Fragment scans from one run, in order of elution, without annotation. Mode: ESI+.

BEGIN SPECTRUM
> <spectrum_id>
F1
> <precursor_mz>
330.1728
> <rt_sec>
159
70.064	28%
72.081	26%
84.046	13%
98.055	12%
118.084	24%
120.083	31%
137.071	15%
141.097	38%
151.086	12%
152.097	22%
154.067	10%
165.070	9%
166.032	9%
169.097	67%
170.093	20%
177.067	9%
183.112	36%
184.099	8%
197.131	10%
199.119	22%
207.116	9%
209.093	9%
217.133	100%
227.101	33%
229.117	36%
244.129	11%
245.128	58%
255.074	8%
264.101	9%
268.178	11%
270.160	58%
298.152	77%
299.154	13%
306.190	9%
316.163	32%
317.185	8%
END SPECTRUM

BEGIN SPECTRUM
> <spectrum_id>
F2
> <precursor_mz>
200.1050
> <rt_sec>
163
89.038	4%
105.042	3%
124.998	6%
130.062	6%
138.057	3%
143.075	4%
144.061	4%
154.070	4%
156.091	4%
158.053	3%
159.066	31%
160.074	4%
161.072	4%
162.048	5%
168.080	7%
169.093	5%
170.072	4%
172.079	8%
173.078	8%
180.074	3%
183.077	5%
184.075	80%
185.082	31%
198.092	4%
200.107	100%
END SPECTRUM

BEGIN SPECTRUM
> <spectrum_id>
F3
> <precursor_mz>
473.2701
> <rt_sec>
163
70.065	6%
120.080	4%
217.132	35%
229.155	100%
230.159	12%
245.140	6%
247.049	3%
330.095	4%
408.940	3%
422.233	3%
END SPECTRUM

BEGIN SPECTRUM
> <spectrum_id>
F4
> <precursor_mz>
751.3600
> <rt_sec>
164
98.055	6%
116.070	6%
136.077	29%
137.085	6%
152.079	7%
166.084	11%
169.130	16%
181.101	10%
197.127	45%
203.108	6%
205.136	6%
209.090	14%
217.136	9%
233.131	43%
243.133	7%
261.122	33%
262.120	6%
263.139	100%
291.133	6%
293.115	7%
326.170	66%
342.183	9%
360.194	34%
374.167	35%
390.163	12%
392.191	13%
448.173	8%
461.244	21%
462.241	7%
489.234	75%
490.237	29%
529.137	7%
570.364	7%
588.303	15%
589.313	12%
751.371	22%
END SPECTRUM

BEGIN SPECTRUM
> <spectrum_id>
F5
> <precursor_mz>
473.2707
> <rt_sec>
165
70.065	16%
120.094	7%
125.077	7%
138.057	7%
147.052	7%
151.044	9%
176.991	9%
180.116	10%
182.193	11%
200.140	8%
213.131	9%
215.136	7%
216.109	9%
217.134	93%
225.161	7%
229.155	100%
230.160	30%
245.129	17%
246.134	14%
247.049	14%
251.178	14%
253.093	9%
260.159	8%
263.138	19%
283.129	11%
327.229	7%
365.252	8%
369.235	11%
376.224	6%
378.218	9%
388.087	6%
402.239	8%
425.106	11%
441.063	7%
448.173	6%
462.345	8%
END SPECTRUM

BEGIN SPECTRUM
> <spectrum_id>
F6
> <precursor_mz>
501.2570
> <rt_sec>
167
70.064	13%
136.075	19%
155.080	41%
183.149	33%
184.075	7%
188.108	6%
204.138	12%
213.087	40%
214.086	6%
217.134	24%
218.131	6%
223.150	5%
224.141	6%
229.093	8%
230.114	100%
231.113	13%
233.126	20%
240.171	10%
245.131	18%
252.138	20%
261.126	28%
262.131	5%
269.162	11%
274.148	5%
301.193	6%
302.161	7%
318.144	6%
329.186	8%
337.226	28%
338.230	9%
365.223	12%
390.180	8%
399.199	7%
408.192	11%
409.198	5%
420.193	5%
END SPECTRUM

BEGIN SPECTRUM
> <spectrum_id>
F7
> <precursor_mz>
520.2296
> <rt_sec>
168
98.061	10%
104.052	18%
130.087	10%
136.079	19%
159.067	10%
188.079	14%
264.123	12%
300.147	18%
301.152	12%
319.151	26%
324.147	11%
339.167	13%
345.682	11%
349.128	11%
350.172	13%
351.151	10%
374.147	10%
379.160	11%
381.199	19%
381.681	26%
386.197	11%
391.680	33%
392.191	17%
394.200	17%
394.703	38%
409.187	11%
422.212	19%
423.190	11%
430.185	17%
455.164	17%
462.738	12%
463.192	11%
475.728	100%
476.233	33%
476.731	13%
498.216	10%
END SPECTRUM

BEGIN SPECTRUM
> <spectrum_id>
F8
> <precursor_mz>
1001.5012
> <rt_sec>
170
155.082	14%
156.083	7%
183.150	11%
213.081	7%
217.128	9%
229.157	9%
230.114	42%
252.135	25%
261.120	19%
269.163	10%
285.203	7%
301.185	7%
302.188	8%
329.184	14%
337.222	100%
338.229	35%
339.213	7%
342.178	10%
359.175	7%
365.217	84%
366.217	17%
399.208	7%
408.191	11%
440.258	11%
462.276	8%
505.269	9%
512.282	8%
562.260	13%
563.269	7%
574.053	7%
577.316	14%
588.298	7%
594.332	44%
595.328	22%
744.406	20%
772.401	14%
END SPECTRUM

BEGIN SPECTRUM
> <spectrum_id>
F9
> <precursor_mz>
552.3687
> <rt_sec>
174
98.057	13%
126.055	6%
133.122	6%
136.072	6%
162.088	7%
165.137	6%
171.071	6%
183.152	22%
195.077	8%
197.166	6%
211.142	45%
229.154	100%
230.149	8%
233.140	7%
244.132	7%
245.179	8%
268.125	8%
285.128	6%
288.236	6%
300.141	6%
303.130	8%
311.758	6%
319.139	5%
324.235	16%
325.099	6%
325.222	6%
342.240	10%
354.167	9%
371.135	8%
392.191	9%
412.169	6%
432.776	8%
459.211	6%
480.696	6%
498.210	7%
528.287	7%
END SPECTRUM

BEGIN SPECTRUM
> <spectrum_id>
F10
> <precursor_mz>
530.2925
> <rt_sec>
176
70.065	7%
127.092	20%
146.025	5%
155.077	15%
188.064	8%
195.095	8%
213.121	6%
217.126	7%
221.076	6%
225.074	5%
229.155	100%
230.053	7%
230.159	11%
256.144	8%
273.116	6%
274.144	5%
277.059	5%
284.143	7%
287.176	5%
290.144	5%
296.146	6%
305.075	6%
319.185	10%
333.660	6%
337.197	5%
341.083	6%
353.172	9%
358.136	11%
371.207	6%
376.224	5%
383.229	4%
400.668	7%
408.141	6%
414.177	7%
450.186	11%
479.188	9%
END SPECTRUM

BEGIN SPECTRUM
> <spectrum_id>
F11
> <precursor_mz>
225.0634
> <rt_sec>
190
78.034	3%
107.071	3%
129.042	8%
141.100	4%
152.044	10%
153.045	6%
154.067	4%
155.987	4%
159.075	3%
166.961	4%
178.032	7%
179.059	100%
180.066	30%
181.072	4%
182.089	3%
183.063	3%
190.995	4%
197.077	7%
207.055	44%
208.058	9%
212.053	4%
225.062	13%
END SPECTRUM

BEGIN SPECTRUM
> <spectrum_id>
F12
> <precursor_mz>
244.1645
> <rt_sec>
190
131.063	6%
139.025	5%
146.070	5%
159.067	32%
160.068	7%
162.056	3%
172.075	31%
173.094	5%
175.057	7%
177.101	5%
184.075	4%
185.076	9%
186.085	7%
197.086	5%
202.119	4%
210.090	5%
213.075	7%
216.100	4%
242.154	8%
244.168	100%
END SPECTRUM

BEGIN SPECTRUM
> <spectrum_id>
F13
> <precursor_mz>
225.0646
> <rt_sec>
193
101.037	3%
129.042	3%
130.036	4%
138.965	3%
146.056	4%
152.049	8%
153.046	10%
171.048	9%
178.035	7%
179.060	100%
180.062	20%
184.973	3%
185.972	3%
197.068	8%
207.055	25%
208.057	13%
209.062	4%
212.062	3%
225.067	18%
END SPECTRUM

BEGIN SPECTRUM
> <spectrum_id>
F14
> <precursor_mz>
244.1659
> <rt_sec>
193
120.049	5%
130.063	11%
147.067	4%
158.056	4%
159.069	28%
160.074	11%
172.075	5%
173.075	2%
175.058	9%
183.062	5%
184.067	2%
184.965	3%
185.084	8%
186.093	9%
197.014	4%
197.085	4%
209.084	3%
212.067	2%
242.156	6%
244.167	100%
END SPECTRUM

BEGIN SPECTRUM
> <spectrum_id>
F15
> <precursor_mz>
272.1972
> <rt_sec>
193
130.065	15%
142.063	26%
143.075	20%
158.064	22%
159.066	43%
160.078	23%
162.048	13%
168.083	15%
172.077	55%
173.081	55%
175.062	52%
179.066	20%
180.083	20%
184.070	83%
185.081	19%
188.107	22%
198.089	16%
203.099	17%
207.048	22%
237.059	16%
256.165	13%
257.073	22%
270.182	100%
END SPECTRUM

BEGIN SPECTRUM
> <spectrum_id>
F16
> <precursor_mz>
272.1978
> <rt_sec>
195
145.072	6%
151.043	5%
158.064	4%
159.070	43%
160.066	9%
168.083	10%
169.084	7%
172.073	8%
175.071	5%
184.077	5%
185.078	15%
186.065	6%
188.020	8%
192.106	4%
198.080	4%
200.075	6%
207.042	5%
211.098	5%
225.065	6%
228.058	4%
229.167	6%
270.101	7%
270.183	20%
272.199	100%
END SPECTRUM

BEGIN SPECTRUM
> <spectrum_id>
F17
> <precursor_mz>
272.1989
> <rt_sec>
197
144.075	3%
158.064	10%
159.069	21%
160.075	11%
172.074	15%
173.094	9%
183.071	5%
184.074	32%
185.081	11%
186.084	8%
187.007	5%
188.063	7%
189.087	4%
198.093	3%
202.110	5%
204.865	7%
204.938	4%
206.053	8%
216.944	5%
224.052	4%
225.074	4%
226.079	4%
238.041	4%
256.143	4%
270.183	52%
272.202	100%
END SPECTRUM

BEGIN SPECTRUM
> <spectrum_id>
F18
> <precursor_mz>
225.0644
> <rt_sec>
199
152.051	11%
153.046	13%
154.043	6%
159.070	25%
170.060	5%
171.052	7%
179.061	100%
180.064	38%
184.070	4%
197.073	9%
207.055	55%
208.055	14%
212.050	6%
225.067	18%
END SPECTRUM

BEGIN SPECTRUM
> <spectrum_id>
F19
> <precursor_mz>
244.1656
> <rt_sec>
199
103.057	9%
130.058	11%
143.082	6%
146.059	9%
153.932	9%
158.059	25%
159.068	84%
160.077	21%
172.073	100%
173.074	6%
175.079	13%
176.070	19%
183.099	8%
184.077	14%
185.083	31%
187.086	8%
212.108	6%
216.081	10%
242.154	15%
END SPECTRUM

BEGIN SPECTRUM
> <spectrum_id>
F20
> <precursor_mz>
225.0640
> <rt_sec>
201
152.046	10%
153.050	4%
170.061	5%
171.054	9%
179.060	100%
180.066	29%
197.072	9%
198.072	4%
207.055	48%
208.058	8%
225.067	16%
END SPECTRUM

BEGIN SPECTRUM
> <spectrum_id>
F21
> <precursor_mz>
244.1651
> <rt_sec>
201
84.076	6%
117.057	6%
122.058	7%
131.027	7%
146.056	6%
159.067	100%
160.072	13%
168.091	7%
172.075	45%
173.082	20%
175.054	9%
183.064	16%
184.081	12%
186.053	9%
187.095	7%
196.076	5%
198.097	13%
242.152	17%
END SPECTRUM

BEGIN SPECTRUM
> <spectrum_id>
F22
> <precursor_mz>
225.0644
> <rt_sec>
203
152.048	10%
153.046	5%
171.056	3%
179.060	100%
180.064	23%
197.070	7%
207.055	35%
208.058	4%
225.067	11%
END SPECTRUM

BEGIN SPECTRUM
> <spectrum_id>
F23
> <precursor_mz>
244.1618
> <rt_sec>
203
81.041	8%
116.050	14%
128.053	6%
130.066	16%
144.048	8%
154.070	5%
158.058	44%
159.067	100%
160.070	24%
162.054	35%
163.057	8%
172.074	55%
173.082	5%
175.059	30%
176.070	33%
184.074	35%
185.078	16%
186.102	6%
188.110	4%
189.079	4%
196.062	4%
197.082	4%
198.093	19%
200.077	5%
202.083	7%
207.058	5%
210.090	9%
212.110	6%
216.101	6%
217.114	6%
225.065	4%
225.190	4%
242.161	12%
END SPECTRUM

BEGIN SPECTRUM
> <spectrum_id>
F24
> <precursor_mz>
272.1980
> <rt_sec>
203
117.055	7%
120.046	7%
130.029	6%
152.048	5%
152.906	11%
158.064	6%
159.066	100%
160.070	13%
168.017	8%
168.083	7%
172.075	41%
173.073	6%
175.063	7%
176.076	6%
178.048	6%
179.057	15%
180.057	6%
184.077	43%
185.085	30%
186.090	13%
198.094	6%
201.097	5%
202.111	5%
207.062	4%
228.136	8%
253.012	5%
270.184	72%
END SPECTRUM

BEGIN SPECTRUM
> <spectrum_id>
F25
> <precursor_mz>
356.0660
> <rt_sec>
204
153.040	5%
171.055	8%
179.057	100%
180.066	18%
181.079	5%
197.068	12%
205.048	7%
207.056	72%
208.057	6%
219.024	27%
225.065	13%
226.065	8%
237.035	27%
241.031	8%
253.044	22%
255.043	33%
255.146	8%
256.048	6%
258.117	5%
262.044	8%
273.053	44%
274.052	11%
275.058	9%
281.021	5%
291.079	7%
317.044	11%
326.101	5%
END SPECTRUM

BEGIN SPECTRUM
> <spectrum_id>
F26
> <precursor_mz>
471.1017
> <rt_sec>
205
86.092	8%
172.919	7%
184.099	7%
208.062	7%
228.136	7%
232.100	10%
235.101	6%
239.865	6%
241.100	7%
244.178	21%
245.146	7%
246.930	4%
247.050	100%
248.043	14%
254.159	7%
258.177	8%
273.053	7%
283.205	9%
286.864	8%
288.139	8%
316.107	6%
406.277	12%
426.198	7%
432.300	6%
451.066	6%
END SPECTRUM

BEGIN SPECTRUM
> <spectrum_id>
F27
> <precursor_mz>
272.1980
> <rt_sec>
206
110.066	4%
130.061	7%
143.073	5%
157.056	5%
158.064	5%
159.066	100%
160.073	12%
162.060	6%
168.070	6%
170.064	12%
172.075	35%
173.080	10%
175.060	10%
179.057	6%
183.969	5%
184.072	83%
185.081	29%
186.089	6%
187.112	4%
188.068	5%
189.079	5%
199.095	4%
207.052	5%
224.062	5%
225.056	5%
239.174	5%
247.156	5%
256.165	4%
270.186	89%
END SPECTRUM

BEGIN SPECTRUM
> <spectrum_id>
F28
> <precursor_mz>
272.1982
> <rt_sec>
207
81.070	2%
92.071	1%
146.056	4%
159.067	28%
160.075	7%
168.075	2%
169.093	1%
172.074	11%
173.075	2%
174.052	1%
175.067	2%
179.063	3%
184.075	26%
185.080	6%
186.090	3%
188.064	1%
189.079	2%
197.095	1%
198.092	5%
199.095	2%
207.052	2%
214.125	1%
224.062	2%
225.046	2%
244.198	2%
256.164	4%
270.184	18%
272.201	100%
END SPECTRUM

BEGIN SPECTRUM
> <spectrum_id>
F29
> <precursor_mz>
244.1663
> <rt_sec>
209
130.066	3%
146.056	10%
159.069	91%
160.070	9%
163.153	3%
172.075	24%
173.079	7%
174.869	3%
175.066	4%
184.077	15%
185.081	11%
186.094	5%
198.089	3%
242.150	5%
244.170	100%
END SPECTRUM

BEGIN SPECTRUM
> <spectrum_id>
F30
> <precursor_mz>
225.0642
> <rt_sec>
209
130.044	3%
152.056	5%
153.046	5%
154.051	4%
170.059	4%
171.054	3%
179.062	100%
180.067	87%
181.071	11%
183.054	4%
184.065	10%
185.086	5%
197.074	4%
207.054	40%
208.058	7%
212.056	10%
END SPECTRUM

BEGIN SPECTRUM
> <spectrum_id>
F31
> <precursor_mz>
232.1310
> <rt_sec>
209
84.955	8%
92.059	9%
118.057	11%
130.066	12%
146.053	8%
147.075	7%
154.059	6%
158.056	15%
159.066	61%
160.066	24%
161.076	6%
172.087	11%
173.082	12%
175.063	100%
176.062	8%
177.067	7%
186.059	6%
219.232	9%
221.057	7%
230.150	86%
END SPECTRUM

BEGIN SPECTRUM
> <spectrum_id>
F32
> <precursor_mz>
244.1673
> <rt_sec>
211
103.059	2%
130.065	5%
132.087	2%
146.048	2%
148.058	2%
154.075	1%
158.059	2%
159.068	33%
160.073	14%
162.058	2%
167.076	1%
172.075	16%
173.078	2%
173.884	2%
174.057	2%
175.062	1%
176.062	2%
177.041	1%
183.062	2%
184.077	8%
185.093	1%
186.089	4%
187.103	1%
188.064	2%
189.070	1%
198.026	1%
198.095	1%
242.155	9%
244.169	100%
END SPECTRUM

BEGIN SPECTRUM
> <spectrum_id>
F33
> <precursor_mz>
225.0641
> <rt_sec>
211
128.045	3%
129.057	3%
140.049	3%
152.048	4%
154.056	4%
155.057	3%
157.072	3%
171.062	3%
179.061	72%
180.067	100%
181.073	8%
184.063	8%
189.044	3%
195.086	4%
197.071	5%
207.052	13%
208.060	6%
212.059	6%
END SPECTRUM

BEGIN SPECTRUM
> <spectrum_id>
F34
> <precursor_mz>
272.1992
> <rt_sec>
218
120.045	2%
130.064	2%
158.059	3%
159.066	35%
160.069	6%
168.079	3%
169.088	2%
172.074	25%
173.080	4%
175.058	2%
179.056	2%
184.076	28%
185.083	17%
186.096	4%
198.091	6%
199.094	2%
224.068	2%
270.185	48%
272.201	100%
END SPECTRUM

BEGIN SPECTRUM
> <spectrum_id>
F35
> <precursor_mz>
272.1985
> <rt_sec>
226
130.065	1%
158.061	2%
159.068	25%
160.073	2%
162.048	1%
168.080	3%
172.074	17%
173.082	3%
175.059	1%
184.074	15%
185.082	12%
186.087	5%
198.089	2%
200.105	2%
270.183	36%
272.201	100%
END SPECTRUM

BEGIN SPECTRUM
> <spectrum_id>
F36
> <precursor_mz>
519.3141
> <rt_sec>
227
115.110	4%
160.065	3%
169.084	5%
207.115	5%
219.014	4%
242.159	3%
242.934	4%
245.179	5%
251.174	5%
258.150	24%
259.158	10%
260.163	100%
260.273	5%
261.173	24%
272.094	5%
272.199	3%
273.210	11%
286.182	3%
292.155	3%
297.089	4%
314.837	4%
347.420	4%
368.009	6%
370.189	5%
384.439	7%
385.252	6%
475.246	3%
END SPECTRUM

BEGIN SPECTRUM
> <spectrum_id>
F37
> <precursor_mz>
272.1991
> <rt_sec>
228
130.064	3%
158.059	1%
159.067	39%
160.070	4%
168.080	6%
172.076	13%
173.080	5%
174.087	1%
184.076	16%
185.080	12%
186.089	5%
270.185	37%
272.200	100%
END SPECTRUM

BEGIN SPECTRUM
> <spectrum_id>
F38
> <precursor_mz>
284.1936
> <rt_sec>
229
118.063	29%
130.063	27%
132.050	20%
146.060	44%
156.080	42%
158.058	41%
159.070	100%
160.073	43%
162.055	36%
163.030	21%
167.067	30%
171.062	26%
172.079	59%
173.085	17%
175.070	26%
183.067	36%
184.073	73%
186.051	67%
187.146	20%
194.907	32%
197.081	20%
198.088	88%
199.099	23%
200.067	20%
201.069	23%
202.084	48%
212.108	35%
226.120	51%
228.144	21%
237.107	17%
240.133	34%
241.139	26%
241.832	17%
245.104	17%
268.173	19%
284.191	62%
END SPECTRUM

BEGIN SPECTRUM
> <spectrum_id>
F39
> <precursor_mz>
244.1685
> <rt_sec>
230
158.060	3%
159.068	77%
160.071	7%
168.080	6%
170.058	2%
172.075	32%
173.081	6%
175.063	3%
184.076	45%
185.082	22%
186.088	8%
242.155	32%
244.171	100%
END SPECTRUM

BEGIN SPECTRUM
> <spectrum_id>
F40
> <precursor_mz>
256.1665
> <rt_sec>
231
145.049	40%
159.069	86%
167.134	17%
172.075	68%
173.078	25%
174.060	19%
175.059	100%
176.076	17%
183.054	15%
184.077	54%
185.084	42%
186.063	59%
187.051	23%
188.069	15%
196.084	18%
198.092	50%
199.032	15%
199.104	15%
200.067	16%
210.089	28%
211.079	21%
214.076	21%
225.036	24%
225.113	13%
227.125	22%
END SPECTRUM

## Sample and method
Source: Pseudomonas aeruginosa
Mass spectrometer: microTOF LC
Genotype: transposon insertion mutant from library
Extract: ethyl acetate/methanol
Strain: PA14
Project: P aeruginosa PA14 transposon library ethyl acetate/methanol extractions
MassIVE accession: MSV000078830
